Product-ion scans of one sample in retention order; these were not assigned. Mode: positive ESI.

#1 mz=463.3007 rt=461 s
463.3022	999
457.3112	292
453.8432	380
445.3175	323
351.2074	305
340.2088	423
276.1570	319
226.9559	305
177.1085	471
175.0168	336
143.1127	288
133.0885	559
97.1047	292
89.0614	580

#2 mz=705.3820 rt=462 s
705.3822	999
703.2475	43
702.5594	45
662.2885	48
626.4952	66
586.4400	87
585.4265	115
380.2293	43
364.0848	47
360.0563	45
309.1231	59
241.1574	51
239.0854	56
205.1756	48

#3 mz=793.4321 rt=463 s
793.4333	999
713.5491	84
694.5026	60
693.4901	108
692.5064	141
691.4945	77
675.4656	61
673.4787	116
497.3916	63
457.2688	68
363.1788	71
339.3299	69
115.1192	72
97.1028	77

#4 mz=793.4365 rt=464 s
793.4323	999
728.3565	143
725.6497	138
716.0478	133
714.4581	164
693.5026	212
407.3268	128
345.7690	133
284.1082	174
252.9713	128
223.1360	133
211.1039	143
158.9659	169
109.1020	171

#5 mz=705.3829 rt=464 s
705.3862	999
666.3625	186
603.1741	175
601.4177	214
585.4531	207
474.9944	186
418.7522	196
416.7774	179
405.2912	238
389.2722	175
356.9213	172
253.1516	217
199.2031	175
131.1046	214

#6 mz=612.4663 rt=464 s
612.4683	999
436.2405	340
420.3280	273
420.0590	293
315.1749	293
251.9258	258
233.1888	448
165.1276	273
152.1503	252
145.1032	360
136.9685	278
133.0855	273
119.0795	283
87.0444	386

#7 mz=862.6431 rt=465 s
862.6383	999
751.4182	237
636.9811	195
355.0683	174
247.1494	226
243.1188	174
224.1438	279
177.1072	292
163.0420	202
133.0863	595
131.0841	202
119.0513	191
117.0942	258
89.0620	376

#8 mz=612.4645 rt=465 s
612.4595	999
601.6321	562
430.3850	524
358.1541	553
337.0891	534
321.1568	553
264.1846	514
247.2057	611
244.1645	611
221.1538	562
215.1436	495
205.1245	689
89.0609	757
87.0444	572

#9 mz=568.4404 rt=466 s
568.4400	999
552.4656	290
552.4329	272
540.2912	268
537.0016	236
490.2703	236
477.0672	227
437.2246	250
281.8206	241
272.2682	245
230.8811	232
230.1476	334
209.0924	250
89.0589	250

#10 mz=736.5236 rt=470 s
736.5256	999
735.0021	422
733.5821	517
732.7348	357
699.5409	309
503.3101	345
408.3019	321
368.1510	321
350.1815	380
321.2349	333
218.9272	386
149.1369	339
117.0941	351
89.0571	369

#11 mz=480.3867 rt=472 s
480.3904	884
478.3337	999
463.3630	619
446.1237	495
443.3285	672
351.2912	513
310.3093	592
291.1306	513
281.1561	557
253.1199	566
235.2423	610
177.1099	513
124.0148	504
97.0656	628

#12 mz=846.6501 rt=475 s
846.6536	999
835.0482	201
830.6021	246
829.6547	295
569.3583	274
553.3541	187
415.2567	194
289.2274	191
175.1484	194
173.1616	381
151.0782	194
118.0923	187
117.0941	270
115.1129	333

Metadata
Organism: Homo sapiens
Instrument: maXis
Method: C18 positive ESI, maXis Q-TOF
Treatment: common beauty products applied
Clinical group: healthy
Time: week 6.5
Material: skin swab, Arm
Dataset: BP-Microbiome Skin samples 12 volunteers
